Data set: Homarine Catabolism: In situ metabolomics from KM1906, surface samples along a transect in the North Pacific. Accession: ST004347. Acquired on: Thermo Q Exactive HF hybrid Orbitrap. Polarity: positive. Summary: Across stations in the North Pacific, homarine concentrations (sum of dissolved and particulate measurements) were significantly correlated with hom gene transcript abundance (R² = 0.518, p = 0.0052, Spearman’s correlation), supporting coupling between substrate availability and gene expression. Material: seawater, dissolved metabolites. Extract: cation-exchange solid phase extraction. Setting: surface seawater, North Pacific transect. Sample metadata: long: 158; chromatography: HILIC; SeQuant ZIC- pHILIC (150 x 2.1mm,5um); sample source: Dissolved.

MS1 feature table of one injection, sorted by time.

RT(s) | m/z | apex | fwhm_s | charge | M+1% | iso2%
37 | 497.970 | 1.8e4 | 35 | - | - | -
37 | 401.887 | 1.5e4 | 18 | - | - | -
38 | 141.113 | 7.2e4 | 11 | - | - | -
38 | 93.045 | 3.0e4 | 78 | - | - | -
38 | 227.350 | 2.0e4 | 11 | - | - | -
38 | 113.060 | 1.6e4 | 53 | - | - | -
39 | 314.148 | 2.6e4 | 85 | - | - | -
39 | 416.374 | 2.1e4 | 14 | - | - | -
39 | 196.081 | 2.0e4 | 41 | - | - | -
39 | 126.075 | 1.8e4 | 23 | - | - | -
39 | 343.154 | 1.8e4 | 16 | - | - | -
39 | 126.066 | 1.7e4 | 18 | - | - | -
40 | 143.107 | 1.5e4 | 9 | - | - | -
41 | 105.045 | 4.0e4 | 33 | - | - | -
41 | 184.038 | 2.8e4 | 74 | - | - | -
42 | 100.040 | 1.8e4 | 24 | - | - | -
42 | 67.030 | 1.7e4 | 17 | - | - | -
43 | 107.061 | 3.1e4 | 22 | - | - | -
43 | 85.051 | 2.7e4 | 18 | - | - | -
43 | 227.346 | 1.7e4 | 14 | - | - | -
43 | 383.114 | 1.6e4 | 48 | - | - | -
43 | 447.347 | 1.5e4 | 12 | - | - | -
43 | 136.062 | 1.5e4 | 23 | - | - | -
44 | 96.045 | 5.1e4 | 20 | - | - | -
44 | 96.056 | 4.0e4 | 11 | - | - | -
44 | 120.056 | 3.4e4 | 10 | - | - | -
44 | 157.097 | 1.8e4 | 44 | - | - | -
44 | 126.092 | 1.7e4 | 38 | - | - | -
44 | 159.022 | 1.6e4 | 7 | - | - | -
44 | 97.051 | 1.6e4 | 11 | - | - | -
45 | 154.086 | 1.8e4 | 33 | - | - | -
45 | 110.060 | 1.7e4 | 54 | - | - | -
45 | 133.064 | 1.6e4 | 19 | - | - | -
45 | 258.086 | 1.5e4 | 31 | - | - | -
46 | 382.083 | 1.8e4 | 11 | - | - | -
47 | 138.066 | 3.0e4 | 66 | - | - | -
47 | 137.057 | 2.6e4 | 10 | - | - | -
47 | 166.975 | 1.7e4 | 43 | - | - | -
48 | 183.030 | 2.1e4 | 63 | - | - | -
48 | 125.096 | 1.5e4 | 38 | - | - | -
49 | 136.076 | 2.1e4 | 33 | - | - | -
51 | 116.053 | 2.7e4 | 98 | - | - | -
51 | 120.081 | 2.1e4 | 32 | - | - | -
51 | 262.238 | 1.9e4 | 27 | - | - | -
51 | 416.374 | 1.5e4 | 45 | - | - | -
51 | 202.144 | 1.4e4 | 8 | - | - | -
52 | 60.058 | 1.5e4 | 23 | - | - | -
52 | 126.066 | 1.4e4 | 15 | - | - | -
53 | 125.082 | 2.2e4 | 76 | - | - | -
53 | 270.038 | 2.1e4 | 34 | - | - | -
53 | 318.300 | 1.5e4 | 16 | - | - | -
53 | 148.039 | 1.5e4 | 25 | - | - | -
54 | 227.341 | 1.9e4 | 10 | - | - | -
54 | 112.112 | 1.8e4 | 15 | - | - | -
54 | 208.181 | 1.8e4 | 26 | - | - | -
54 | 288.253 | 1.7e4 | 59 | - | - | -
54 | 172.133 | 1.7e4 | 7 | - | - | -
54 | 316.285 | 1.6e4 | 58 | - | - | -
55 | 251.223 | 2.0e4 | 19 | - | - | -
55 | 153.102 | 1.9e4 | 18 | - | - | -
55 | 399.395 | 1.7e4 | 15 | - | - | -
55 | 186.149 | 1.5e4 | 8 | - | - | -
56 | 191.111 | 2.4e4 | 67 | - | - | -
56 | 425.267 | 1.7e4 | 23 | - | - | -
57 | 168.946 | 3.0e4 | 56 | - | - | -
57 | 399.891 | 1.8e4 | 70 | - | - | -
57 | 143.118 | 1.7e4 | 8 | - | - | -
57 | 169.122 | 1.6e4 | 36 | - | - | -
57 | 227.201 | 2.1e4 | 25 | - | - | -
57 | 172.097 | 1.8e4 | 24 | - | - | -
57 | 226.211 | 1.5e4 | 34 | - | - | -
58 | 478.865 | 2.3e4 | 82 | - | - | -
58 | 139.112 | 2.0e4 | 14 | - | - | -
59 | 162.985 | 1.7e4 | 22 | - | - | -
59 | 133.064 | 1.6e4 | 18 | - | - | -
59 | 130.065 | 1.5e4 | 23 | - | - | -
60 | 371.327 | 1.9e4 | 35 | - | - | -
60 | 251.985 | 1.8e4 | 39 | - | - | -
60 | 234.134 | 1.7e4 | 20 | - | - | -
61 | 334.310 | 1.6e4 | 26 | - | - | -
62 | 84.058 | 2.5e4 | 87 | - | - | -
62 | 166.050 | 1.7e4 | 37 | - | - | -
62 | 185.184 | 1.6e4 | 15 | - | - | -
63 | 199.144 | 1.7e4 | 35 | - | - | -
64 | 243.055 | 3.4e4 | 86 | - | - | -
64 | 182.022 | 1.5e4 | 6 | - | - | -
65 | 227.333 | 1.8e4 | 7 | - | - | -
65 | 105.034 | 1.7e4 | 22 | - | - | -
65 | 60.058 | 1.5e4 | 37 | - | - | -
66 | 318.300 | 2.1e4 | 28 | - | - | -
66 | 354.994 | 1.8e4 | 21 | - | - | -
66 | 141.091 | 1.6e4 | 25 | - | - | -
66 | 208.181 | 1.5e4 | 10 | - | - | -
68 | 322.910 | 2.1e4 | 52 | - | - | -
68 | 275.176 | 1.4e4 | 7 | - | - | -
69 | 256.059 | 2.4e4 | 64 | - | - | -
69 | 401.887 | 2.0e4 | 35 | - | - | -
69 | 213.093 | 1.6e4 | 16 | - | - | -
69 | 533.281 | 1.5e4 | 22 | - | - | -
70 | 355.368 | 2.0e4 | 61 | - | - | -
71 | 227.212 | 1.5e4 | 17 | - | - | -
72 | 384.146 | 2.3e4 | 58 | - | - | -
72 | 156.102 | 1.7e4 | 46 | - | - | -
72 | 88.022 | 1.6e4 | 20 | - | - | -
72 | 227.328 | 1.6e4 | 10 | - | - | -
72 | 432.239 | 1.5e4 | 16 | - | - | -
72 | 212.033 | 3.1e4 | 81 | - | - | -
72 | 234.918 | 2.6e4 | 72 | - | - | -
72 | 202.144 | 2.0e4 | 16 | - | - | -
73 | 497.970 | 1.7e4 | 11 | - | - | -
73 | 172.097 | 1.7e4 | 28 | - | - | -
73 | 100.040 | 1.6e4 | 41 | - | - | -
75 | 164.107 | 1.4e4 | 28 | - | - | -
79 | 482.405 | 1.5e4 | 23 | - | - | -
80 | 174.185 | 1.5e4 | 8 | - | - | -
80 | 249.185 | 1.5e4 | 7 | - | - | -
80 | 133.064 | 1.5e4 | 18 | - | - | -
81 | 256.264 | 3.4e4 | 70 | - | - | -
81 | 243.207 | 2.2e4 | 22 | - | - | -
81 | 381.384 | 1.7e4 | 21 | - | - | -
81 | 258.086 | 1.5e4 | 7 | - | - | -
82 | 112.112 | 1.6e4 | 32 | - | - | -
82 | 126.066 | 1.5e4 | 14 | - | - | -
83 | 399.109 | 2.3e4 | 74 | - | - | -
83 | 262.238 | 1.5e4 | 15 | - | - | -
84 | 165.139 | 2.0e4 | 14 | - | - | -
84 | 227.324 | 1.8e4 | 12 | - | - | -
85 | 536.166 | 3.6e4 | 36 | - | - | -
85 | 225.135 | 2.1e4 | 83 | - | - | -
85 | 399.347 | 1.6e4 | 9 | - | - | -
85 | 139.050 | 1.5e4 | 46 | - | - | -
85 | 399.395 | 1.5e4 | 8 | - | - | -
86 | 141.113 | 8.3e4 | 76 | - | - | -
86 | 554.177 | 7.6e4 | 7 | 1 | 52 | 37
86 | 702.214 | 4.1e4 | 7 | - | - | -
86 | 208.127 | 4.0e4 | 38 | - | - | -
86 | 318.028 | 3.8e4 | 26 | - | - | -
86 | 463.131 | 3.1e4 | 7 | - | - | -
86 | 703.215 | 3.0e4 | 6 | - | - | -
86 | 157.170 | 2.9e4 | 80 | - | - | -
86 | 776.232 | 2.9e4 | 7 | - | - | -
86 | 385.948 | 2.0e4 | 6 | - | - | -
86 | 256.166 | 1.9e4 | 66 | - | - | -
86 | 122.060 | 1.9e4 | 21 | - | - | -
86 | 427.141 | 1.8e4 | 7 | - | - | -
86 | 120.081 | 1.7e4 | 7 | - | - | -
86 | 154.086 | 1.7e4 | 15 | - | - | -
87 | 480.157 | 6.2e4 | 7 | 1 | 29 | 35
87 | 628.195 | 6.2e4 | 7 | 1 | 59 | 46
87 | 389.112 | 5.0e4 | 8 | - | - | -
87 | 391.073 | 3.6e4 | 7 | - | - | -
87 | 107.061 | 2.8e4 | 18 | - | - | -
87 | 120.056 | 2.5e4 | 18 | - | - | -
87 | 704.213 | 2.2e4 | 4 | - | - | -
87 | 144.081 | 2.2e4 | 25 | - | - | -
87 | 610.185 | 2.0e4 | 13 | - | - | -
87 | 106.066 | 1.9e4 | 7 | - | - | -
87 | 113.071 | 1.9e4 | 13 | - | - | -
87 | 275.277 | 1.6e4 | 22 | - | - | -
87 | 182.118 | 1.6e4 | 6 | - | - | -
87 | 371.101 | 3.0e4 | 7 | - | - | -
87 | 297.083 | 2.6e4 | 7 | - | - | -
87 | 97.051 | 1.9e4 | 7 | - | - | -
88 | 223.064 | 4.3e4 | 8 | - | - | -
88 | 406.138 | 2.1e4 | 7 | - | - | -
88 | 160.153 | 1.7e4 | 7 | - | - | -
89 | 123.056 | 2.6e4 | 13 | - | - | -
90 | 364.197 | 4.5e4 | 8 | - | - | -
90 | 680.481 | 3.0e4 | 22 | - | - | -
90 | 473.265 | 2.8e4 | 7 | - | - | -
90 | 488.301 | 2.3e4 | 5 | - | - | -
90 | 126.092 | 1.6e4 | 13 | - | - | -
91 | 319.139 | 3.6e4 | 8 | - | - | -
91 | 709.515 | 2.8e4 | 11 | - | - | -
91 | 234.185 | 2.7e4 | 53 | - | - | -
91 | 464.374 | 2.4e4 | 11 | - | - | -
91 | 438.379 | 2.1e4 | 47 | - | - | -
91 | 288.253 | 2.0e4 | 6 | - | - | -
91 | 227.320 | 1.8e4 | 7 | - | - | -
92 | 150.027 | 2.9e4 | 22 | - | - | -
92 | 312.041 | 2.0e4 | 34 | - | - | -
92 | 307.097 | 1.6e4 | 5 | - | - | -
92 | 304.248 | 1.5e4 | 8 | - | - | -
93 | 246.149 | 5.0e4 | 12 | - | - | -
93 | 308.207 | 2.6e4 | 9 | - | - | -
93 | 268.155 | 2.2e4 | 9 | - | - | -
94 | 177.055 | 8.6e4 | 9 | - | - | -
94 | 292.223 | 6.1e4 | 10 | - | - | -
94 | 328.223 | 3.8e4 | 7 | - | - | -
94 | 280.176 | 3.4e4 | 11 | - | - | -
94 | 241.068 | 2.7e4 | 4 | - | - | -
94 | 283.165 | 2.1e4 | 6 | - | - | -
94 | 537.167 | 1.8e4 | 74 | - | - | -
95 | 213.149 | 5.7e4 | 13 | - | - | -
95 | 227.103 | 3.9e4 | 8 | - | - | -
95 | 335.978 | 3.8e4 | 18 | - | - | -
95 | 322.186 | 3.6e4 | 7 | - | - | -
95 | 328.191 | 2.7e4 | 8 | - | - | -
95 | 382.130 | 2.2e4 | 8 | - | - | -
95 | 302.305 | 1.4e4 | 7 | - | - | -
